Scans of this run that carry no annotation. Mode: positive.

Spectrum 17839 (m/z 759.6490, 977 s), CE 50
758.081 : 760, 654.368 : 999, 567.833 : 707

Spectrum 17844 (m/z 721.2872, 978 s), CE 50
843.447 : 688, 780.421 : 701, 721.339 : 999

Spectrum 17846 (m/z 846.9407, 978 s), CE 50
844.620 : 999, 654.366 : 828

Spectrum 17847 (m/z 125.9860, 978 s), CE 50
84.960 : 999, 66.511 : 766, 58.688 : 775

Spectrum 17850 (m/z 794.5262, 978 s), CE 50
615.184 : 999

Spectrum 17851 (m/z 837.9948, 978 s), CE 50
228.418 : 310, 149.505 : 284, 110.072 : 999, 104.778 : 273, 94.407 : 321, 94.349 : 252

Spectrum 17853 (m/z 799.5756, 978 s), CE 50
795.839 : 582, 767.443 : 935, 654.358 : 999, 598.319 : 525, 467.185 : 541, 466.279 : 880

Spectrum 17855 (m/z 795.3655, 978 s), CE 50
683.919 : 397, 577.417 : 411, 395.476 : 434, 367.269 : 392, 273.083 : 440, 160.068 : 360, 110.071 : 999, 106.865 : 373, 86.097 : 464

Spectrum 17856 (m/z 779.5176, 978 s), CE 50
658.503 : 999

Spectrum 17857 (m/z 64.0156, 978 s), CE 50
57.890 : 999

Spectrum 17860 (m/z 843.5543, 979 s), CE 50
769.702 : 365, 768.437 : 374, 767.445 : 999, 716.376 : 321, 678.109 : 330, 654.359 : 648, 553.316 : 332, 441.187 : 334, 400.163 : 319

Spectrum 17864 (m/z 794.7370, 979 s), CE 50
493.071 : 999

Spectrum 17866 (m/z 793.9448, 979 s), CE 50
296.308 : 495, 110.071 : 999, 97.126 : 486, 93.032 : 462

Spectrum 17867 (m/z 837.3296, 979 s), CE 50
616.439 : 188, 228.432 : 198, 120.081 : 257, 110.071 : 999

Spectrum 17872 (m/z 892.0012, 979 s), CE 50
768.444 : 564, 767.442 : 821, 654.359 : 999, 593.334 : 597, 553.309 : 520, 463.243 : 428, 447.675 : 423

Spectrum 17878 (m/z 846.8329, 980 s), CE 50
844.661 : 722, 767.436 : 503, 733.702 : 513, 654.366 : 999

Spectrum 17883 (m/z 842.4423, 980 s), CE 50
767.448 : 800, 655.367 : 509, 654.354 : 999, 553.310 : 481

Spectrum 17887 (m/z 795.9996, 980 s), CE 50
638.544 : 999

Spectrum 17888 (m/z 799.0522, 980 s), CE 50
795.547 : 623, 768.454 : 674, 767.442 : 899, 654.362 : 999

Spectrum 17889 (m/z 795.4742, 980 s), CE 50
689.099 : 362, 441.720 : 387, 280.838 : 334, 172.135 : 333, 129.102 : 370, 120.081 : 574, 115.909 : 362, 110.072 : 999, 84.081 : 750

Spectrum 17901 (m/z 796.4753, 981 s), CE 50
793.420 : 240, 767.450 : 999, 749.436 : 421, 656.388 : 256, 654.361 : 794, 553.312 : 293, 538.226 : 371, 476.270 : 221

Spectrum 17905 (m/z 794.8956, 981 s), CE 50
528.956 : 716, 136.076 : 559, 110.072 : 999, 94.074 : 496

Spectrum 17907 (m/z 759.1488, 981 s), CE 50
741.401 : 999

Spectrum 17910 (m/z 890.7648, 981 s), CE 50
866.501 : 317, 820.487 : 232, 813.423 : 215, 772.929 : 239, 772.428 : 263, 768.448 : 440, 767.444 : 790, 749.447 : 221, 655.360 : 390, 654.357 : 999, 637.330 : 253, 554.302 : 262, 553.311 : 442, 546.260 : 206, 524.248 : 248, 484.289 : 246, 467.189 : 293, 445.209 : 244

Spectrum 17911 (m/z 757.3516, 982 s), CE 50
750.437 : 439, 749.428 : 439, 654.360 : 999, 637.345 : 493, 593.335 : 352, 572.297 : 325, 553.311 : 633, 524.247 : 395, 493.274 : 338, 466.745 : 366, 449.262 : 373

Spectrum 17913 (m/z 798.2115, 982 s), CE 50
1608.691 : 857, 871.212 : 999, 800.943 : 797, 797.900 : 705

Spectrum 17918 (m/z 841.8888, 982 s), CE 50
821.482 : 295, 820.488 : 481, 773.427 : 292, 772.427 : 342, 768.445 : 485, 767.443 : 992, 750.443 : 373, 749.447 : 296, 693.378 : 334, 656.362 : 286, 655.364 : 509, 654.356 : 999, 553.311 : 491, 538.223 : 316, 524.243 : 395, 484.288 : 272, 467.190 : 409, 400.160 : 335

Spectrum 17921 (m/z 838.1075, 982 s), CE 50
819.901 : 287, 736.125 : 301, 382.890 : 260, 251.121 : 320, 191.236 : 300, 120.080 : 304, 110.072 : 999

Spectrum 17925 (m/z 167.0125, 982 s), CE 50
84.960 : 999, 53.706 : 112

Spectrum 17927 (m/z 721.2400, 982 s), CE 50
637.336 : 999

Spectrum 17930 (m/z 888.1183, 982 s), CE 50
494.679 : 875, 480.282 : 999, 461.617 : 912, 400.010 : 820

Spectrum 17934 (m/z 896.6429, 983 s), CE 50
888.115 : 615, 767.440 : 999, 553.305 : 490, 400.161 : 719

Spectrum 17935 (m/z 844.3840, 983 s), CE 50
808.444 : 710, 768.443 : 691, 767.453 : 999, 623.344 : 681

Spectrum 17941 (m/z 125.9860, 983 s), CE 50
95.755 : 664, 84.960 : 999, 79.340 : 847

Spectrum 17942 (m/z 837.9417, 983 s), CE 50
475.163 : 308, 219.114 : 301, 135.887 : 323, 110.071 : 999

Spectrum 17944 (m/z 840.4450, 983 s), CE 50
840.434 : 371, 780.435 : 325, 767.438 : 671, 654.355 : 999, 653.365 : 307, 577.299 : 307, 553.312 : 401, 524.253 : 323, 495.262 : 288

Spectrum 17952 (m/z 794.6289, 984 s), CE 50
693.659 : 999

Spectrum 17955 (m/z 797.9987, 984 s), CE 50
767.440 : 845, 724.354 : 579, 654.357 : 999, 553.309 : 749, 543.141 : 491

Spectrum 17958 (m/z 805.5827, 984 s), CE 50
668.321 : 977, 619.349 : 999

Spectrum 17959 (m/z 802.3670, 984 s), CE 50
769.926 : 999, 508.211 : 889

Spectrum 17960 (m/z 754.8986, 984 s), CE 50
351.132 : 999, 102.251 : 779, 94.372 : 920

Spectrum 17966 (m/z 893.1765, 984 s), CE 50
866.507 : 714, 812.164 : 619, 767.445 : 659, 726.391 : 564, 655.365 : 672, 654.360 : 999, 553.320 : 780

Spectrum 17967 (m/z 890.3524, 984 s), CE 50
866.513 : 458, 820.484 : 348, 773.432 : 293, 772.427 : 300, 768.444 : 408, 767.443 : 913, 749.445 : 440, 655.363 : 358, 654.357 : 999, 637.329 : 228, 554.283 : 237, 553.310 : 543, 524.242 : 294, 497.212 : 265, 476.266 : 242, 467.191 : 355, 441.193 : 240, 400.165 : 357

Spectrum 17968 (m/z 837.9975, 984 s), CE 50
589.083 : 335, 295.146 : 394, 120.081 : 392, 110.071 : 999

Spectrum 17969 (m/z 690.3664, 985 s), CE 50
456.760 : 479, 264.800 : 438, 250.834 : 394, 187.840 : 457, 129.103 : 474, 110.071 : 999, 90.896 : 421, 86.096 : 490, 80.035 : 407

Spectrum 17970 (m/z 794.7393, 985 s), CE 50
674.995 : 461, 110.072 : 999, 86.097 : 435, 84.081 : 654

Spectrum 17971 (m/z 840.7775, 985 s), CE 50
831.135 : 342, 820.485 : 531, 772.915 : 305, 772.428 : 393, 768.444 : 403, 767.441 : 999, 750.435 : 260, 749.445 : 391, 655.364 : 386, 654.359 : 906, 637.328 : 357, 636.848 : 308, 553.311 : 564, 546.260 : 280, 538.226 : 308, 524.244 : 369, 476.264 : 301, 467.188 : 493

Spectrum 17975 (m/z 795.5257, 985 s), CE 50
420.840 : 279, 309.708 : 296, 283.029 : 340, 228.130 : 300, 129.102 : 388, 110.072 : 999, 86.096 : 443, 84.081 : 630

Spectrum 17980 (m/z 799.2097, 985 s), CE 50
799.207 : 558, 767.448 : 999, 746.621 : 463, 654.360 : 898, 553.311 : 471, 476.264 : 470

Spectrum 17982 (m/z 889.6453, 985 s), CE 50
977.509 : 999, 892.451 : 993

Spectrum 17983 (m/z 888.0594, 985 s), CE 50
419.155 : 241, 268.021 : 219, 242.724 : 295, 129.103 : 424, 120.080 : 367, 110.072 : 999

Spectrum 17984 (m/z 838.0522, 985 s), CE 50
470.471 : 501, 304.085 : 402, 225.269 : 447, 129.102 : 464, 120.081 : 649, 110.071 : 999

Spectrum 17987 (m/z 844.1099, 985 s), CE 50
768.451 : 608, 767.444 : 876, 655.366 : 427, 654.358 : 999, 497.216 : 507, 439.031 : 475

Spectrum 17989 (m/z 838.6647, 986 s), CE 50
792.038 : 177, 695.662 : 204, 525.108 : 163, 469.927 : 180, 194.059 : 182, 155.855 : 170, 129.103 : 290, 120.081 : 330, 110.071 : 999

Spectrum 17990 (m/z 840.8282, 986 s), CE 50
820.486 : 433, 813.422 : 225, 772.428 : 400, 768.446 : 307, 767.443 : 927, 749.443 : 304, 693.376 : 230, 654.354 : 999, 637.331 : 249, 554.285 : 232, 553.309 : 492, 538.224 : 259, 524.243 : 351, 484.289 : 272, 467.186 : 308, 466.276 : 330, 445.209 : 238, 441.192 : 251

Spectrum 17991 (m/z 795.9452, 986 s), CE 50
3854.554 : 999, 2083.059 : 998, 1075.292 : 871

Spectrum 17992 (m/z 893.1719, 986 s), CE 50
866.518 : 794, 820.467 : 618, 780.435 : 591, 767.445 : 999, 654.360 : 720, 554.307 : 485, 548.866 : 533, 488.259 : 471

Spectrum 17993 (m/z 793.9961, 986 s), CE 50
763.485 : 760, 549.332 : 931, 545.853 : 710, 498.161 : 706, 410.114 : 751, 367.880 : 783, 110.071 : 999

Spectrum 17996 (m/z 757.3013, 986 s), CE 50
755.109 : 287, 749.440 : 209, 693.376 : 220, 671.884 : 342, 655.359 : 230, 654.359 : 999, 645.296 : 175, 621.354 : 199, 554.305 : 321, 553.313 : 383, 538.229 : 230, 535.823 : 258, 524.247 : 304, 505.218 : 186, 467.270 : 235, 467.191 : 449, 453.209 : 198

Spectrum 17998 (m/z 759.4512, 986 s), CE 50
618.365 : 999

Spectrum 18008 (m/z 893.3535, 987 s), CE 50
866.504 : 859, 768.455 : 475, 767.450 : 665, 759.924 : 576, 654.360 : 999, 637.336 : 507, 524.251 : 498, 497.213 : 436

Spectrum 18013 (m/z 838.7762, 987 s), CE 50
652.256 : 993, 650.642 : 999

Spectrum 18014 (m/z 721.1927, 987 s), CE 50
654.365 : 999, 618.309 : 747, 446.043 : 704

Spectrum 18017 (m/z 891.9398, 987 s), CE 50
820.500 : 701, 818.437 : 564, 767.443 : 846, 765.419 : 781, 655.371 : 710, 654.361 : 999, 582.282 : 572, 553.310 : 643, 484.466 : 540, 445.217 : 520

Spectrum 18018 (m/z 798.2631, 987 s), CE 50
767.437 : 999, 577.822 : 947

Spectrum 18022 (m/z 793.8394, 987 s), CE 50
523.960 : 847, 417.894 : 951, 228.433 : 999

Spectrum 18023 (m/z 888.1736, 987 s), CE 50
693.833 : 260, 192.077 : 285, 129.102 : 417, 120.081 : 459, 110.071 : 999

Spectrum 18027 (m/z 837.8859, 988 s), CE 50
414.671 : 282, 134.830 : 232, 118.925 : 216, 110.071 : 999

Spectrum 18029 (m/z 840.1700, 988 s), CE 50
677.651 : 999, 604.359 : 849

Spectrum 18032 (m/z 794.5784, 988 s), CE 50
684.633 : 999

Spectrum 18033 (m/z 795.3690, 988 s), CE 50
427.146 : 645, 308.455 : 574, 270.209 : 561, 182.259 : 536, 160.214 : 562, 148.736 : 489, 110.071 : 999, 99.493 : 505, 96.518 : 559

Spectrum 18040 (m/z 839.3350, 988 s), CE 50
129.102 : 402, 120.081 : 394, 110.071 : 999, 105.902 : 167

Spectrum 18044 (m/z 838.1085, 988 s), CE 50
228.432 : 510, 178.798 : 318, 147.940 : 298, 110.071 : 999, 108.476 : 311

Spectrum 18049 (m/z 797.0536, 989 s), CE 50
781.420 : 223, 772.425 : 347, 768.441 : 492, 767.439 : 991, 749.438 : 342, 726.385 : 230, 693.386 : 296, 656.365 : 222, 655.362 : 408, 654.356 : 999, 637.329 : 376, 636.847 : 205, 554.294 : 217, 553.311 : 442, 538.226 : 223, 524.246 : 295, 467.190 : 302, 412.220 : 198

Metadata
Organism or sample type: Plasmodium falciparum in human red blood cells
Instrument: Thermo Orbitrap Exploris 240
This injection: material: red blood cells; time: 12 h; treatment: vehicle (DMSO); strain: PfD7-GFP; health: infected; chromatography: HILIC; Atlantis Premier BEH Z-HILIC (100 x 2.1mm, 1.7um)
Study: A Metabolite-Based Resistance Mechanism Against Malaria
